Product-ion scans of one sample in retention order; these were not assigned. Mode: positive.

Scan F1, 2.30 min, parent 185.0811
107.104   686, 111.074   519, 112.987   397, 113.963   290, 115.980   511, 116.971   404, 123.040   183, 123.082   343, 124.043   412, 125.063   359, 130.997   290, 139.037   435, 141.089   557, 144.135   76, 153.053   656, 154.065   557, 160.990   366, 161.967   549, 166.982   427, 167.067   374, 167.106   244, 168.125   99, 178.987   351, 185.083   999

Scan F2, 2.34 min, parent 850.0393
152.081   263, 245.936   245, 246.922   525, 300.090   280, 325.982   325, 332.914   263, 345.922   228, 369.054   337, 397.158   263, 495.955   297, 501.156   308, 514.692   377, 518.990   251, 588.210   234, 596.095   268, 600.710   217, 617.963   263, 619.204   217, 635.942   348, 675.910   217, 676.003   245, 768.097   428, 783.073   251, 784.158   257, 808.003   999, 809.009   668, 809.980   245, 830.339   217

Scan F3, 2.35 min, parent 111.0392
78.985   132, 87.004   434, 88.022   403, 91.025   364, 96.007   434, 97.027   93, 99.013   999, 108.898   209

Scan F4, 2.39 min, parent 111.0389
97.029   586, 99.009   999

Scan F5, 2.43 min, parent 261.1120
85.064   437, 98.989   312, 99.043   508, 104.024   500, 107.072   357, 119.083   437, 123.080   999, 127.108   473, 167.106   731, 179.000   553, 179.144   392, 183.098   526, 206.971   339, 208.145   580, 209.119   562, 221.063   589, 224.103   437, 227.154   259, 229.091   651, 233.098   366, 235.164   339, 243.048   187, 243.132   401, 244.127   384, 245.079   518, 245.132   500, 246.139   339, 251.094   518

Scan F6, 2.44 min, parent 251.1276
99.039   66, 101.065   70, 106.091   144, 107.090   291, 121.037   159, 138.096   109, 143.070   148, 143.105   276, 165.069   218, 170.092   163, 186.927   183, 193.087   206, 203.089   187, 204.081   241, 205.071   194, 210.048   194, 217.126   194, 217.146   187, 233.103   124, 233.153   183, 233.211   175, 235.103   214, 235.155   253, 235.231   27, 251.124   999

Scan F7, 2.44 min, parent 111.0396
87.004   802, 96.010   478, 98.019   376, 99.014   999, 106.035   427

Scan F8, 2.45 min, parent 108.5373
90.525   345, 98.512   999

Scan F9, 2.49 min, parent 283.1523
95.046   306, 99.013   311, 111.085   415, 118.942   213, 121.103   437, 133.085   289, 139.037   235, 147.020   202, 153.096   213, 179.107   339, 181.161   273, 183.112   240, 196.059   224, 205.097   333, 218.117   311, 223.146   300, 242.181   399, 247.147   262, 251.081   355, 259.028   486, 261.061   300, 261.106   289, 265.139   497, 266.144   229, 266.267   349, 267.151   229, 281.135   240, 283.151   999

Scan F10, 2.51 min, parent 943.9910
251.996   393, 291.078   269, 292.089   296, 292.123   413, 330.105   220, 363.121   262, 385.128   303, 389.165   344, 409.157   303, 469.179   324, 477.114   324, 483.170   372, 486.022   248, 535.123   248, 545.274   331, 557.251   269, 563.793   227, 608.193   324, 631.184   351, 632.228   234, 676.137   386, 689.200   276, 720.710   276, 772.103   248, 773.960   227, 817.227   310, 903.022   331, 943.991   999

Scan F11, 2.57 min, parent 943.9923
163.075   352, 163.100   393, 249.108   418, 261.128   475, 291.085   410, 295.189   565, 349.098   410, 361.002   311, 378.838   287, 467.179   328, 468.361   311, 475.153   377, 483.173   360, 484.139   336, 489.033   475, 502.159   393, 507.022   279, 544.040   270, 547.207   360, 550.103   311, 567.121   311, 685.859   369, 703.142   377, 765.131   328, 769.222   279, 905.665   319, 939.879   508, 943.980   999

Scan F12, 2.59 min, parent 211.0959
105.036   378, 105.065   453, 107.049   512, 107.092   353, 113.059   504, 121.063   504, 127.075   646, 149.063   999, 150.069   437, 155.072   453, 165.049   126, 169.052   378, 169.119   453, 173.056   453, 179.027   529, 179.152   378, 181.062   596, 187.041   579, 188.952   168, 188.971   336, 195.100   411, 195.125   336, 209.024   554, 211.093   739

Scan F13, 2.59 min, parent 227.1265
99.041   187, 107.051   135, 109.101   562, 111.081   634, 135.120   250, 137.101   655, 149.062   801, 149.098   655, 150.061   603, 151.071   281, 152.113   666, 167.072   593, 169.088   634, 173.134   541, 177.056   614, 182.980   322, 191.142   406, 205.063   645, 208.094   322, 209.085   437, 209.122   489, 209.154   999, 209.191   634, 211.102   510

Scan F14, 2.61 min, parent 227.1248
99.120   288, 105.031   310, 109.068   280, 113.057   356, 123.113   409, 128.081   469, 149.062   613, 153.091   416, 167.070   340, 169.085   288, 177.059   409, 183.102   530, 191.065   454, 194.095   522, 197.102   568, 202.014   189, 209.079   242, 211.094   439, 211.125   333, 212.111   500, 223.033   371, 223.065   409, 225.107   295, 227.126   999

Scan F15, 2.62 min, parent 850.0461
237.098   669, 245.939   394, 259.089   403, 278.160   651, 313.062   550, 338.103   422, 343.100   412, 367.181   412, 371.119   495, 388.153   669, 431.940   385, 433.019   412, 451.944   394, 465.106   513, 481.183   422, 482.221   477, 516.050   412, 549.171   431, 567.159   440, 603.217   412, 606.228   385, 655.960   431, 695.981   578, 730.214   477, 807.994   999, 808.991   559, 847.943   422, 850.054   532

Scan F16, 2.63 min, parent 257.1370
99.081   999, 105.035   547, 123.117   583, 129.086   440, 133.085   547, 138.101   571, 163.076   440, 163.111   535, 169.944   654, 181.081   214, 195.114   571, 196.126   678, 204.076   606, 204.977   416, 210.995   452, 221.125   642, 221.151   357, 223.137   345, 239.153   654, 240.162   737, 240.184   369, 241.137   773, 257.136   951

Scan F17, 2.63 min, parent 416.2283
89.056   323, 144.089   419, 151.090   389, 167.106   233, 177.114   299, 193.065   305, 197.119   233, 201.119   269, 202.107   305, 216.121   580, 217.994   281, 223.131   323, 233.074   251, 233.135   323, 245.139   389, 249.107   275, 285.082   299, 294.077   287, 300.990   275, 331.204   233, 335.021   245, 348.018   431, 356.154   347, 360.243   299, 363.215   335, 389.051   305, 400.246   383, 416.232   999

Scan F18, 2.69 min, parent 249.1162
79.054   503, 81.068   569, 99.046   520, 135.113   260, 139.007   406, 142.073   422, 149.100   414, 157.044   374, 157.089   455, 159.116   300, 164.059   447, 167.111   317, 173.061   495, 185.124   211, 189.091   325, 191.067   479, 195.097   390, 209.930   106, 213.111   366, 215.095   430, 231.122   999, 249.117   414

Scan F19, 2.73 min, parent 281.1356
89.058   182, 100.050   999, 125.032   999, 133.062   636, 160.209   532, 163.037   221, 177.096   662, 183.095   506, 191.103   623, 208.100   519, 217.070   324, 221.119   623, 222.007   921, 222.107   454, 259.095   545, 263.130   428, 265.143   454, 266.160   571, 277.083   597

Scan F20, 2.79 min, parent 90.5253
88.022   999

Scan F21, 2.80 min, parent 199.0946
115.975   335, 123.009   383, 124.910   308, 140.049   130, 157.997   294, 158.042   363, 165.087   246, 166.051   438, 167.008   192, 172.136   410, 176.966   157, 188.008   246, 199.092   999

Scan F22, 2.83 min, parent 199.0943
95.089   843, 99.045   666, 109.099   255, 109.118   466, 125.097   355, 133.958   588, 140.045   488, 150.068   999, 158.959   466, 172.136   577, 176.971   422, 177.006   544, 177.800   355, 180.034   433, 181.084   633, 182.985   533, 183.106   666, 183.149   533, 188.051   743, 193.905   311

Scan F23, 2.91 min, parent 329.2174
98.031   515, 99.039   445, 118.899   398, 149.061   578, 154.106   531, 155.109   398, 165.097   484, 175.117   523, 207.073   453, 209.116   484, 211.077   999, 212.079   421, 228.147   382, 237.094   492, 240.739   796, 255.104   398, 257.163   429, 267.159   453, 285.112   390, 292.109   523, 293.177   406, 295.111   437, 297.173   539, 310.192   390, 312.183   429, 313.168   765, 327.171   390, 329.215   601

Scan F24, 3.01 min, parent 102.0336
84.957   762, 85.033   999, 88.022   973

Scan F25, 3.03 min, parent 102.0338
79.019   592, 84.960   490, 88.024   999, 100.033   527

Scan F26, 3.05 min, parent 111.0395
77.997   999, 87.002   952, 88.021   799, 99.011   523

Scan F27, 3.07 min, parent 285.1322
76.047   155, 103.076   223, 113.059   204, 113.090   125, 149.129   131, 155.112   230, 159.078   155, 161.136   151, 163.080   184, 163.947   174, 175.122   171, 183.068   181, 207.100   125, 220.233   204, 225.131   99, 239.125   214, 241.026   85, 242.980   151, 250.827   191, 251.138   112, 253.086   207, 253.149   164, 256.125   145, 263.078   112, 266.139   217, 268.159   115, 269.146   125, 285.132   999

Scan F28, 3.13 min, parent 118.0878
95.067   195, 118.086   999

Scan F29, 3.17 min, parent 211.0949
97.063   101, 105.033   171, 109.099   99, 113.090   83, 133.085   88, 138.031   106, 143.991   92, 146.115   85, 149.058   369, 150.062   171, 150.109   52, 166.982   67, 167.075   166, 169.086   128, 171.164   117, 175.098   101, 175.148   119, 177.111   135, 192.074   110, 195.072   112, 195.127   245, 195.161   40, 209.084   106, 211.093   999

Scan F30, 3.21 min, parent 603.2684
181.086   81, 205.085   67, 209.047   91, 212.099   104, 227.058   389, 228.063   75, 245.069   370, 246.071   69, 247.131   69, 261.051   73, 263.080   414, 268.058   83, 305.140   70, 307.146   88, 395.191   73, 401.157   81, 411.189   71, 413.266   81, 414.150   69, 415.164   999, 415.207   85, 416.165   141, 417.165   117, 419.164   138, 433.174   75, 434.175   90, 587.298   71, 589.328   75

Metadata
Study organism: Homo sapiens
Mass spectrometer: maXis
Preparation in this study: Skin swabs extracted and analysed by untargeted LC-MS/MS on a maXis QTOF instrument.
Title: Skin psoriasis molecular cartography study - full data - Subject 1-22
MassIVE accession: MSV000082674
